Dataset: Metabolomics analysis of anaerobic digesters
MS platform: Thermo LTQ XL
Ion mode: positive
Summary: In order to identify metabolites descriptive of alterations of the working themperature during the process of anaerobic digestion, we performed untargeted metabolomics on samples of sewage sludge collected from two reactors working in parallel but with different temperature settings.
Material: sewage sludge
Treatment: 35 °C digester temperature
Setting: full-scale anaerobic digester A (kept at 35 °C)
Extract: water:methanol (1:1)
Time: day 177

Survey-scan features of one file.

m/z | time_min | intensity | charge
101.071 | 7.17 | 1.2e6 | -
59.060 | 7.18 | 9.5e5 | -
59.060 | 7.21 | 8.6e5 | -
101.071 | 7.29 | 1.1e6 | -
359.232 | 7.36 | 2.0e6 | -
701.493 | 7.36 | 1.5e6 | 1
679.511 | 7.36 | 1.4e6 | 1
359.734 | 7.42 | 7.3e5 | 1
101.071 | 7.42 | 7.3e5 | -
164.110 | 7.43 | 2.1e6 | -
59.060 | 7.49 | 1.1e6 | -
123.091 | 7.51 | 5.5e5 | -
164.110 | 7.52 | 2.3e6 | -
101.071 | 7.52 | 8.6e5 | -
164.110 | 7.61 | 2.7e6 | -
101.071 | 7.63 | 1.2e6 | -
59.060 | 7.63 | 1.2e6 | 1
123.091 | 7.64 | 8.7e5 | -
164.110 | 7.66 | 3.2e6 | -
101.071 | 7.66 | 1.5e6 | 1
59.060 | 7.66 | 1.5e6 | -
79.989 | 7.66 | 4.3e5 | -
101.071 | 7.69 | 1.3e6 | 1
59.060 | 7.72 | 1.4e6 | -
101.071 | 7.75 | 1.5e6 | -
59.060 | 7.75 | 1.3e6 | -
123.091 | 7.79 | 1.4e6 | -
164.110 | 7.81 | 3.6e6 | -
101.071 | 7.81 | 1.6e6 | -
59.060 | 7.82 | 1.5e6 | -
101.071 | 7.85 | 1.3e6 | -
123.091 | 7.88 | 1.9e6 | -
101.071 | 7.90 | 1.5e6 | 1
164.110 | 7.91 | 3.6e6 | -
59.060 | 7.91 | 1.5e6 | 1
123.091 | 7.99 | 2.6e6 | 1
101.071 | 7.99 | 1.4e6 | -
59.060 | 8.00 | 1.6e6 | -
123.091 | 8.02 | 2.8e6 | 1
101.071 | 8.02 | 1.4e6 | -
79.989 | 8.02 | 4.4e5 | -
59.060 | 8.03 | 1.5e6 | -
123.091 | 8.06 | 2.1e6 | -
59.060 | 8.08 | 1.4e6 | -
123.091 | 8.09 | 2.3e6 | -
59.060 | 8.09 | 1.4e6 | -
164.110 | 8.13 | 3.6e6 | -
59.060 | 8.25 | 1.7e6 | -
123.091 | 8.25 | 1.6e6 | -
101.071 | 8.26 | 8.4e5 | 1
164.110 | 8.29 | 3.9e6 | 1
59.060 | 8.29 | 2.0e6 | -
123.091 | 8.32 | 2.1e6 | -
79.989 | 8.32 | 4.7e5 | -
123.091 | 8.41 | 2.0e6 | -
164.110 | 8.43 | 4.2e6 | -
123.091 | 8.44 | 1.8e6 | -
59.060 | 8.46 | 2.3e6 | -
59.060 | 8.50 | 2.7e6 | -
59.060 | 8.55 | 3.1e6 | -
59.060 | 8.56 | 3.0e6 | -
59.060 | 8.59 | 2.9e6 | -
59.060 | 8.68 | 3.1e6 | -
164.110 | 8.68 | 2.2e6 | -
123.091 | 8.70 | 1.2e6 | -
79.989 | 8.70 | 6.1e5 | -
59.060 | 8.74 | 3.0e6 | -
59.060 | 8.77 | 2.7e6 | -
200.023 | 8.79 | 5.3e5 | -
59.060 | 8.80 | 2.4e6 | -
79.989 | 8.83 | 5.8e5 | -
59.060 | 8.88 | 2.8e6 | -
123.091 | 8.89 | 6.6e5 | -
59.060 | 8.92 | 2.5e6 | -
164.110 | 8.94 | 2.4e6 | -
79.989 | 8.95 | 7.5e5 | -
59.060 | 9.00 | 2.7e6 | -
59.060 | 9.03 | 3.1e6 | -
164.110 | 9.03 | 2.3e6 | -
59.060 | 9.06 | 3.0e6 | 1
59.060 | 9.09 | 3.2e6 | 1
79.989 | 9.09 | 7.8e5 | -
59.060 | 9.12 | 3.3e6 | -
59.060 | 9.15 | 3.3e6 | -
79.989 | 9.19 | 9.1e5 | 1
59.060 | 9.21 | 3.3e6 | -
59.060 | 9.24 | 3.4e6 | -
64.015 | 9.31 | 4.7e5 | -
59.060 | 9.33 | 2.4e6 | -
59.060 | 9.36 | 2.8e6 | -
200.023 | 9.42 | 1.1e6 | -
164.110 | 9.52 | 3.0e6 | -
59.060 | 9.52 | 2.1e6 | -
79.989 | 9.55 | 1.1e6 | -
164.110 | 9.57 | 3.2e6 | -
59.060 | 9.64 | 1.8e6 | 1
79.989 | 9.66 | 9.4e5 | -
59.060 | 9.69 | 1.9e6 | 1
64.015 | 9.69 | 4.9e5 | 1
164.110 | 9.72 | 3.9e6 | -
79.989 | 9.72 | 1.0e6 | -
59.060 | 9.76 | 1.7e6 | -
118.086 | 9.78 | 5.5e5 | -
59.060 | 9.83 | 1.7e6 | -
118.086 | 9.83 | 8.1e5 | -
79.989 | 9.85 | 9.9e5 | -
324.069 | 9.88 | 1.0e6 | -
176.139 | 9.89 | 5.6e5 | 1
118.086 | 9.91 | 1.3e6 | 1
164.110 | 9.92 | 5.6e6 | 1
344.167 | 9.92 | 8.5e5 | 1
164.110 | 9.95 | 6.1e6 | 1
303.068 | 10.01 | 2.6e7 | 1
320.094 | 10.01 | 1.1e7 | 1
622.155 | 10.01 | 4.9e5 | 1
59.060 | 10.15 | 9.6e5 | -
118.086 | 10.15 | 5.7e5 | -
118.086 | 10.20 | 8.7e5 | -
59.060 | 10.22 | 1.3e6 | 1
286.114 | 10.23 | 5.2e6 | 1
79.989 | 10.31 | 4.9e5 | -
164.110 | 10.34 | 7.4e6 | -
118.086 | 10.34 | 8.3e5 | 1
164.110 | 10.37 | 7.1e6 | -
200.023 | 10.37 | 4.5e5 | -
344.167 | 10.38 | 1.5e6 | 1
118.086 | 10.38 | 8.0e5 | -
59.060 | 10.40 | 1.4e6 | -
59.060 | 10.43 | 1.2e6 | -
64.015 | 10.44 | 2.7e6 | -
325.050 | 10.44 | 6.4e5 | 1
324.070 | 10.46 | 1.1e6 | 1
308.096 | 10.47 | 4.8e6 | 1
120.966 | 10.47 | 8.2e5 | -
104.992 | 10.50 | 1.4e7 | -
64.015 | 10.50 | 7.3e6 | -
104.992 | 10.53 | 1.8e7 | -
64.016 | 10.53 | 7.5e6 | -
64.015 | 10.56 | 8.9e6 | -
239.106 | 10.56 | 8.8e6 | 1
104.992 | 10.57 | 2.7e7 | 1
64.015 | 10.57 | 1.0e7 | -
261.088 | 10.57 | 6.1e6 | 1
283.070 | 10.57 | 2.6e6 | 1
365.073 | 10.57 | 9.6e5 | 1
104.992 | 10.60 | 2.9e7 | 1
64.016 | 10.62 | 1.0e7 | -
165.013 | 10.62 | 9.9e5 | 1
64.015 | 10.64 | 9.6e6 | -
187.998 | 10.64 | 4.8e5 | 1
104.992 | 10.69 | 3.4e7 | -
433.005 | 10.69 | 1.2e6 | -
64.015 | 10.70 | 9.8e6 | 1
270.002 | 10.70 | 4.7e5 | -
104.992 | 10.73 | 3.2e7 | 1
64.015 | 10.75 | 9.5e6 | -
104.992 | 10.76 | 3.3e7 | 1
515.007 | 10.76 | 4.9e5 | 1
186.995 | 10.77 | 1.8e7 | -
268.999 | 10.77 | 1.2e7 | -
64.016 | 10.77 | 1.0e7 | -
351.002 | 10.77 | 3.5e6 | 1
104.992 | 10.79 | 3.3e7 | 1
165.013 | 10.79 | 1.4e6 | 1
120.966 | 10.79 | 5.3e5 | -
64.015 | 10.80 | 9.7e6 | -
104.992 | 10.82 | 3.3e7 | -
186.995 | 10.88 | 1.4e7 | -
120.966 | 10.89 | 6.0e5 | -
64.016 | 10.98 | 6.9e6 | -
120.966 | 10.99 | 9.5e5 | -
64.015 | 11.01 | 8.6e6 | -
104.992 | 11.02 | 2.7e7 | 1
64.015 | 11.04 | 6.8e6 | -
64.015 | 11.05 | 7.8e6 | -
165.013 | 11.05 | 1.3e6 | -
120.966 | 11.05 | 9.9e5 | -
64.015 | 11.06 | 7.7e6 | -
186.995 | 11.09 | 9.2e6 | -
64.015 | 11.09 | 7.3e6 | -
164.110 | 11.11 | 5.6e5 | -
104.992 | 11.14 | 2.0e7 | -
64.015 | 11.14 | 6.5e6 | 1
104.992 | 11.18 | 1.8e7 | -
64.015 | 11.20 | 7.4e6 | -
164.110 | 11.20 | 7.7e5 | -
79.989 | 11.21 | 6.5e5 | -
104.992 | 11.24 | 1.6e7 | -
59.060 | 11.25 | 5.4e5 | -
104.992 | 11.28 | 1.5e7 | -
64.016 | 11.31 | 5.3e6 | -
164.110 | 11.34 | 9.5e5 | -
64.015 | 11.36 | 5.9e6 | -
104.992 | 11.37 | 1.3e7 | -
330.078 | 11.37 | 7.1e5 | 1
120.966 | 11.39 | 1.9e6 | -
59.060 | 11.39 | 6.3e5 | -
64.015 | 11.41 | 5.0e6 | -
79.989 | 11.41 | 8.9e5 | -
64.015 | 11.44 | 6.0e6 | -
